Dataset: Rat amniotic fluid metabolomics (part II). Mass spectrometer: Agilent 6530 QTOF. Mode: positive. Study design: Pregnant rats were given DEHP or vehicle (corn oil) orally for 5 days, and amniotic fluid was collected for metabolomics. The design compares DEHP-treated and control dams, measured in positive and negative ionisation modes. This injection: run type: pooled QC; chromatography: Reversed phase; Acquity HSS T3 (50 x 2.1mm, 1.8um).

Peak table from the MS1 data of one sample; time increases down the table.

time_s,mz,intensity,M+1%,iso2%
1339,648.387,1.1e4,-,-
1339,351.250,9.4e3,-,-
1339,321.241,8.9e3,-,-
1339,309.624,6.2e3,35,-
1339,586.310,4.8e3,43,-
1339,316.666,4.6e3,-,-
1339,336.325,4.3e3,-,-
1339,198.616,4.2e3,-,-
1339,564.325,4.0e3,-,-
1340,385.293,3.0e4,23,-
1340,304.655,2.0e4,34,-
1340,99.969,1.6e4,-,-
1340,376.319,1.0e4,-,-
1340,116.986,8.4e3,-,-
1340,389.269,6.7e3,-,-
1340,335.255,6.4e3,-,-
1340,129.979,6.3e3,-,-
1340,101.964,6.0e3,-,-
1340,501.328,3.9e3,-,-
1340,463.307,3.9e3,-,-
1340,487.341,2.0e4,36,-
1340,167.013,1.8e4,-,-
1340,140.995,1.3e4,-,-
1340,489.354,1.3e4,-,-
1340,507.361,1.1e4,-,-
1340,305.245,1.0e4,-,-
1340,141.961,8.2e3,-,-
1340,531.349,7.5e3,-,-
1340,413.267,6.3e3,-,-
1340,485.327,6.2e3,-,-
1340,374.302,5.8e3,-,-
1340,142.991,5.6e3,-,-
1340,463.313,5.4e3,-,-
1340,449.354,4.9e3,-,-
1340,323.251,4.1e3,-,-
1341,529.331,1.8e4,-,-
1341,327.233,1.4e4,28,-
1341,506.358,1.2e4,-,-
1341,539.316,6.4e3,53,-
1341,383.258,6.3e3,-,-
1341,319.260,5.0e3,-,-
1341,538.313,4.6e3,47,-
1341,447.783,4.2e3,-,-
1341,602.293,4.0e3,48,-
1341,365.196,4.0e3,-,-
1341,473.346,2.5e4,25,11
1341,553.328,1.3e4,51,-
1341,572.369,8.8e3,-,-
1341,537.313,7.6e3,-,-
1341,322.633,5.7e3,-,-
1341,513.835,5.1e3,-,-
1341,512.826,5.1e3,-,-
1342,788.993,1.8e4,83,-
1342,517.371,1.8e4,-,-
1342,272.666,8.3e3,-,-
1342,548.333,5.6e3,-,-
1342,282.158,5.0e3,-,-
1342,533.835,4.9e3,-,-
1342,552.318,2.4e4,56,-
1342,290.640,2.3e4,21,-
1342,805.006,1.7e4,77,-
1342,560.311,1.1e4,-,-
1342,288.642,1.0e4,-,-
1342,547.651,7.2e3,89,-
1342,548.821,6.4e3,-,-
1343,625.454,1.7e4,34,-
1343,810.987,1.7e4,83,-
1343,561.393,1.5e4,31,-
1343,809.986,6.2e3,71,-
1343,549.815,5.0e3,-,-
1343,281.658,2.7e4,-,-
1343,520.807,2.1e4,-,-
1343,502.293,1.8e4,-,-
1343,780.975,1.6e4,85,-
1343,605.422,1.4e4,-,-
1343,649.448,1.1e4,35,-
1343,282.652,1.0e4,32,-
1343,835.993,6.9e3,90,-
1343,530.312,4.8e3,-,-
1343,792.481,3.9e3,55,-
1344,606.310,2.8e4,-,-
1344,373.870,7.4e3,73,-
1344,288.143,6.3e3,-,-
1344,617.277,4.6e3,-,-
1344,583.306,4.3e3,63,-
1344,240.100,4.0e3,-,-
1344,289.148,3.9e3,-,-
1344,737.499,5.7e3,-,-
1344,554.328,3.9e3,-,-
1345,795.997,9.6e3,90,-
1345,280.263,5.6e3,-,-
1345,429.780,4.8e3,47,-
1345,612.323,4.6e3,-,-
1345,446.790,4.3e3,-,-
1345,782.507,4.0e3,74,59
1345,416.771,1.0e4,58,-
1345,476.800,5.6e3,-,-
1346,394.758,1.7e4,50,-
1346,413.733,9.4e3,-,-
1346,780.990,8.0e3,-,-
1346,431.273,5.1e3,-,-
1346,317.211,5.0e3,-,-
1346,790.507,4.4e3,-,-
1346,495.370,2.3e4,-,-
1346,373.754,2.2e4,-,-
1346,788.510,1.6e4,-,-
1346,326.165,1.5e4,-,-
1346,268.162,1.5e4,-,-
1346,313.170,1.4e4,24,-
1346,154.598,1.3e4,-,-
1346,531.355,1.1e4,-,-
1346,485.327,7.7e3,-,-
1346,469.317,7.3e3,-,-
1346,517.360,6.4e3,-,-
1346,328.160,6.4e3,-,-
1346,365.193,6.1e3,-,-
1346,355.186,5.6e3,-,-
1346,371.187,5.6e3,-,-
1346,760.485,5.2e3,-,-
1346,175.112,5.2e3,-,-
1346,674.424,5.0e3,61,54
1346,299.189,4.9e3,-,-
1346,273.178,4.9e3,-,-
1346,319.229,4.9e3,-,-
1346,321.240,4.7e3,-,-
1346,324.164,4.2e3,-,-
1346,553.337,4.0e3,-,-
1346,507.820,3.9e3,-,-
1347,499.313,1.8e4,61,-
1347,561.409,1.7e4,35,-
1347,353.231,1.3e4,-,-
1347,473.332,9.4e3,-,-
1347,564.305,7.2e3,-,-
1347,566.333,7.2e3,59,-
1347,488.344,6.1e3,-,-
1347,389.267,4.5e3,-,-
1347,478.796,4.4e3,-,-
1347,333.242,4.2e3,-,-
1347,427.263,4.0e3,-,-
1347,776.506,4.0e3,67,47
1347,374.749,4.0e3,-,-
1347,305.663,2.3e4,34,-
1347,238.626,2.2e4,25,-
1347,460.286,1.7e4,-,-
1347,465.355,1.3e4,34,-
1347,457.793,1.0e4,61,-
1347,436.786,7.6e3,-,-
1347,437.306,6.9e3,-,-
1347,684.575,6.1e3,45,-
1347,463.321,5.2e3,-,-
1347,555.359,4.9e3,-,-
1347,425.355,4.5e3,-,-
1347,672.387,4.0e3,-,-
1348,355.283,2.5e4,25,-
1348,401.268,1.9e4,-,-
1348,514.332,1.3e4,65,-
1348,388.759,7.5e3,-,-
1348,284.641,5.9e3,-,-
1348,263.236,5.6e3,-,-
1348,304.158,5.0e3,-,-
1348,311.253,3.9e3,-,-
1348,529.334,2.1e4,-,-
1348,451.794,1.4e4,63,-
1348,283.642,6.1e3,-,-
1348,701.460,5.4e3,55,-
1348,728.448,4.8e3,-,-
1348,383.257,4.5e3,-,-
1348,470.797,4.5e3,-,-
1349,512.466,2.4e4,33,-
1349,256.263,2.0e4,20,-
1349,425.769,1.5e4,60,-
1349,459.313,9.3e3,-,-
1349,398.761,7.2e3,-,-
1349,278.245,5.6e3,-,-
1349,431.771,5.2e3,81,-
1349,341.180,3.1e4,22,-
1349,415.283,2.7e4,28,-
1349,515.353,1.8e4,35,-
1349,419.767,1.1e4,50,-
1349,413.270,6.1e3,-,-
1349,437.796,5.2e3,-,-
1349,671.445,4.9e3,-,-
1349,826.523,4.8e3,60,-
1349,336.229,4.8e3,-,-
1349,301.143,4.2e3,-,-
1350,411.771,1.6e4,51,-
1350,619.419,1.4e4,-,-
1350,953.484,8.0e3,-,-
1350,710.404,6.5e3,-,-
1350,406.760,6.3e3,-,-
1350,578.811,6.3e3,-,-
1350,717.923,6.0e3,78,-
1350,301.203,5.6e3,-,-
1350,721.262,5.3e3,-,-
1350,456.801,4.5e3,-,-
1350,501.835,1.3e4,25,21
1350,798.531,1.1e4,51,-
1350,613.377,9.7e3,50,-
1350,432.775,8.1e3,-,-
1350,636.424,6.9e3,-,-
1350,690.437,6.9e3,56,-
1350,333.155,6.9e3,-,-
1350,566.320,6.6e3,-,-
1350,418.752,6.0e3,-,-
1350,261.215,5.9e3,-,-
1350,457.304,5.1e3,-,-
1350,281.246,4.8e3,-,-
1350,179.607,4.4e3,-,-
1350,378.745,4.1e3,-,-
1351,351.253,3.0e4,22,-
1351,509.381,2.8e4,-,-
1351,293.663,2.7e4,-,-
1351,354.410,9.7e3,30,-
1351,269.645,8.4e3,-,-
1351,463.331,8.2e3,-,-
1351,534.839,6.1e3,-,-
1351,435.311,5.7e3,-,-
1351,567.335,4.4e3,55,-
1351,461.326,2.6e4,-,-
1351,557.376,1.7e4,-,-
1351,666.435,9.1e3,45,-
1351,688.420,7.9e3,52,-
1351,459.320,7.7e3,-,-
1351,519.352,7.3e3,61,-
1351,576.407,5.6e3,-,-
1351,223.168,5.0e3,-,-
1351,477.336,4.9e3,-,-
1351,647.445,4.8e3,-,-
1351,283.263,4.0e3,-,-
1352,305.245,1.4e4,19,18
1352,467.372,8.7e3,-,-
1352,311.257,7.2e3,-,-
1352,492.365,5.7e3,-,-
1352,431.274,4.5e3,-,-
1352,273.676,4.3e3,-,-
1352,405.274,4.0e3,-,-
1352,174.958,3.9e3,-,-
1352,420.774,2.0e4,54,-
1352,337.268,1.7e4,-,-
1352,691.315,1.5e4,41,-
1352,272.659,1.1e4,-,-
1352,251.634,6.2e3,-,-
1352,385.274,5.1e3,-,-
1353,464.316,2.8e4,-,-
1353,528.346,1.8e4,-,-
1353,529.340,1.4e4,-,-
1353,441.301,1.0e4,-,-
1353,331.225,9.8e3,-,-
1353,359.256,8.1e3,-,-
1353,938.638,4.8e3,-,-
1353,805.019,1.6e4,78,-
1353,608.326,1.2e4,-,-
1353,555.359,1.1e4,-,-
1353,681.441,8.3e3,70,-
1353,522.835,7.1e3,49,-
1353,513.827,6.9e3,-,-
1353,549.858,5.8e3,-,-
1353,834.514,5.5e3,-,-
1353,400.307,5.4e3,-,-
1353,514.844,5.3e3,-,-
1353,712.605,4.6e3,-,-
1353,477.807,4.5e3,-,-
1353,536.856,4.3e3,-,-
1354,816.540,2.6e4,51,-
1354,354.175,2.5e4,25,19
1354,311.156,2.5e4,24,33
1354,399.308,2.0e4,-,-
1354,339.187,1.4e4,-,-
1354,610.577,1.3e4,46,-
1354,255.231,9.8e3,-,-
1354,554.859,9.1e3,-,-
1354,167.607,8.7e3,-,-
1354,299.197,7.1e3,-,-
1354,350.180,6.3e3,-,-
1354,569.377,6.0e3,-,-
1354,240.100,5.8e3,-,-
1354,336.183,5.7e3,-,-
1354,817.032,5.4e3,-,-
1354,822.549,5.1e3,-,-
1354,57.071,4.9e3,-,-
1354,526.841,4.1e3,-,-
1354,840.557,3.9e3,-,-
1354,443.332,3.0e4,26,-
1354,575.407,2.2e4,41,-
1354,360.710,1.4e4,46,-
1354,537.388,8.2e3,-,-
1354,839.566,6.1e3,-,-
1354,340.183,5.7e3,-,-
1354,521.361,4.9e3,-,-
1354,551.364,4.6e3,-,-
1354,318.222,4.1e3,-,-
1355,672.421,2.0e4,47,18
1355,636.592,1.5e4,44,13
1355,475.340,1.4e4,33,-
1355,488.354,1.3e4,-,-
1355,435.290,1.3e4,-,-
1355,535.848,1.1e4,-,-
1355,494.362,1.0e4,49,-
1355,522.596,8.1e3,48,-
1355,417.298,7.5e3,-,-
1355,344.697,5.1e3,-,-
1355,532.372,2.1e4,-,-
1355,619.440,2.0e4,-,-
1355,623.454,1.9e4,-,-
1355,446.801,1.8e4,-,-
1355,663.462,1.6e4,37,-
1355,400.778,1.3e4,-,-
1355,707.488,1.3e4,53,21
1355,517.379,1.2e4,-,-
1355,413.304,9.6e3,-,-
1355,751.514,8.5e3,-,-
1355,527.851,7.5e3,40,-
1355,466.333,7.5e3,-,-
1355,641.430,6.3e3,52,-
1355,795.542,5.9e3,56,-
1355,414.302,5.6e3,-,-
1355,592.336,5.0e3,-,-
1355,539.370,4.7e3,-,-
1355,752.508,4.3e3,-,-
1355,449.335,4.2e3,-,-
1355,801.545,4.0e3,-,-
1356,515.369,3.0e4,-,-
1356,438.802,2.4e4,23,-
1356,415.243,2.3e4,-,-
1356,205.633,2.2e4,23,-
1356,305.260,1.3e4,-,-
1356,493.367,1.3e4,-,-
1356,313.273,9.2e3,-,-
1356,331.281,8.4e3,-,-
1356,321.240,8.0e3,-,-
1356,322.210,7.0e3,-,-
1356,563.418,6.9e3,-,-
1356,577.396,6.8e3,-,-
1356,629.443,6.5e3,-,-
1356,520.350,5.7e3,-,-
1356,429.301,5.2e3,-,-
1356,453.325,4.8e3,-,-
1356,477.351,4.4e3,-,-
1356,559.393,2.4e4,36,-
1356,287.236,1.4e4,-,-
1356,403.283,1.2e4,-,-
1356,439.309,1.1e4,-,-
1356,463.339,1.1e4,-,-
1356,541.380,1.1e4,-,-
1356,485.327,1.0e4,-,-
1356,633.467,8.9e3,-,-
1356,662.606,8.3e3,58,-
1356,286.229,7.8e3,-,-
1356,281.176,6.2e3,-,-
1356,631.448,5.7e3,-,-
1356,638.405,5.5e3,-,-
1356,160.617,5.2e3,-,-
1356,431.301,5.0e3,-,-
1356,371.254,4.9e3,-,-
1357,703.477,2.6e4,-,-
1357,379.283,1.9e4,-,-
1357,145.954,1.7e4,-,-
1357,168.983,1.0e4,-,-
1357,455.314,7.9e3,-,-
1357,447.801,6.4e3,-,-
1357,452.316,3.9e3,-,-
1357,540.501,2.3e4,-,-
1357,550.370,6.2e3,-,-
1357,422.302,5.9e3,-,-
1357,323.640,4.2e3,-,-
1357,460.315,4.0e3,-,-
1358,311.163,2.2e4,37,-
1358,554.333,1.7e4,-,-
1358,291.649,1.4e4,34,-
1358,312.161,1.1e4,33,-
1358,283.660,7.6e3,26,-
1358,797.027,6.1e3,103,-
1358,839.017,4.1e3,105,-
1358,549.999,4.1e3,-,-
1359,814.013,1.6e4,89,-
1360,808.033,1.5e4,75,-
1360,784.003,9.2e3,89,-
1360,627.471,1.6e4,41,-
1360,522.823,9.2e3,-,-
1360,638.606,4.6e3,-,-
1361,329.248,2.4e4,26,-
1361,361.168,2.4e4,-,-
1361,866.557,1.5e4,54,-
1361,367.197,1.3e4,29,-
1361,172.100,9.1e3,-,-
1361,550.630,7.2e3,-,-
1361,706.456,7.2e3,78,-
1361,664.622,6.7e3,58,-
1361,619.295,6.3e3,51,-
1361,968.131,5.5e3,100,-
1361,385.167,5.1e3,-,-
1361,890.556,4.4e3,-,-
1361,647.439,1.1e4,53,-
1361,367.195,9.5e3,40,-
1361,287.236,8.5e3,-,-
1361,637.952,7.5e3,-,-
1361,872.572,7.1e3,-,-
1361,700.481,6.7e3,-,-
1361,622.408,6.2e3,-,-
1361,350.246,6.1e3,-,-
